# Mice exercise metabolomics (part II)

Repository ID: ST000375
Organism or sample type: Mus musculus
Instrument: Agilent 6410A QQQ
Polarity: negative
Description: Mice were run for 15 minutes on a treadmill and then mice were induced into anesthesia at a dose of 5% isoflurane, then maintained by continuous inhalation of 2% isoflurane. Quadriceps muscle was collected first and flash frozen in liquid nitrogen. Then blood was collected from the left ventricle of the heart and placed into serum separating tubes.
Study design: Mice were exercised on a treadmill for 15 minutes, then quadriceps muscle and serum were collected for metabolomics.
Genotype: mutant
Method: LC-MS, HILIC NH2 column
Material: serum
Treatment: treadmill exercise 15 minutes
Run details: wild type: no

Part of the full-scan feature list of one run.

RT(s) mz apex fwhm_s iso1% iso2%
1280 155.950 1.1e3 22 - -
1280 156.948 8.9e2 24 - -
1281 310.909 2.0e3 8 - -
1281 487.283 1.5e3 14 - -
1281 260.925 8.7e2 20 - -
1282 314.908 1.6e3 42 - -
1282 257.821 1.6e3 31 - -
1282 132.940 1.3e3 62 - -
1282 276.933 1.0e3 14 - -
1282 212.934 8.5e2 31 - -
1283 248.977 1.3e3 11 - -
1283 272.891 1.0e3 12 - -
1285 274.885 9.6e2 38 - -
1285 325.023 9.0e2 13 - -
1286 310.905 2.0e3 9 - -
1286 283.267 1.7e3 51 - -
1286 372.973 9.8e2 31 - -
1287 247.047 3.5e3 6 - -
1287 208.077 9.6e2 6 - -
1288 191.027 2.1e3 7 - -
1288 195.817 1.1e3 7 - -
1288 313.915 8.8e2 9 - -
1289 364.897 2.6e3 6 26 -
1289 487.291 1.3e3 6 - -
1289 297.830 1.3e3 18 - -
1289 255.830 1.1e3 6 - -
1289 155.954 1.1e3 10 - -
1290 261.061 9.1e2 11 - -
1290 338.904 9.1e2 6 - -
1292 249.037 1.6e3 13 - -
1292 160.845 1.4e3 45 - -
1293 310.909 2.0e3 11 - -
1293 352.864 9.0e2 30 - -
1294 312.910 3.2e3 133 - -
1294 191.022 2.0e3 19 - -
1294 268.902 9.0e2 5 - -
1295 174.955 2.1e3 8 - -
1295 194.910 1.6e3 45 - -
1295 157.125 1.1e3 17 - -
1295 116.966 9.1e2 33 - -
1296 255.236 3.1e3 66 - -
1296 487.285 1.4e3 69 - -
1296 297.824 1.4e3 18 - -
1296 503.279 1.0e3 81 - -
1296 313.909 9.0e2 9 - -
1296 347.040 8.9e2 8 - -
1298 505.989 3.4e3 10 17 -
1298 276.935 9.3e2 22 - -
1298 155.948 8.4e2 10 - -
1299 195.813 1.5e3 18 - -
1299 199.807 8.9e2 19 - -
1300 259.928 1.0e3 9 - -
1301 292.894 2.8e3 50 - -
1301 196.907 1.4e3 24 - -
1301 176.048 1.4e3 41 - -
1301 337.900 1.3e3 15 - -
1301 313.914 1.1e3 20 - -
1302 330.920 1.9e3 16 - -
1302 248.974 1.3e3 19 - -
1305 283.267 1.7e3 54 - -
1306 272.884 1.0e3 16 - -
1307 335.906 1.9e3 60 - -
1308 325.021 8.6e2 15 - -
1309 173.960 2.1e3 26 - -
1309 198.959 8.7e2 18 - -
1310 255.826 1.3e3 54 - -
1310 294.997 1.1e3 17 - -
1310 260.924 8.9e2 7 - -
1312 209.938 1.7e3 23 - -
1312 325.025 9.8e2 12 - -
1313 233.929 3.5e3 33 - -
1313 287.915 2.3e3 56 - -
1314 249.042 1.3e3 11 - -
1314 195.815 1.3e3 30 - -
1314 299.823 1.2e3 46 - -
1315 197.814 1.6e3 8 - -
1316 312.915 3.2e3 8 - -
1316 364.895 2.7e3 16 - -
1316 194.913 1.5e3 4 - -
1317 364.892 2.7e3 105 - -
1317 248.977 1.3e3 30 - -
1319 157.128 1.3e3 21 - -
1319 261.061 1.1e3 19 - -
1319 199.811 9.1e2 16 - -
1319 276.938 8.8e2 11 - -
1321 330.924 2.3e3 29 28 -
1321 197.811 1.8e3 53 - -
1321 297.829 1.1e3 15 - -
1321 260.925 9.6e2 23 - -
1321 208.076 9.1e2 9 - -
1322 162.843 1.3e3 48 - -
1323 558.066 1.4e3 102 - -
1323 209.072 9.6e2 6 - -
1324 338.898 1.2e3 8 - -
1324 290.910 8.5e2 55 - -
1325 173.964 2.3e3 22 - -
1325 306.080 2.1e3 85 - -
1325 196.906 1.3e3 17 - -
1325 219.849 1.0e3 34 - -
1326 249.041 1.3e3 6 - -
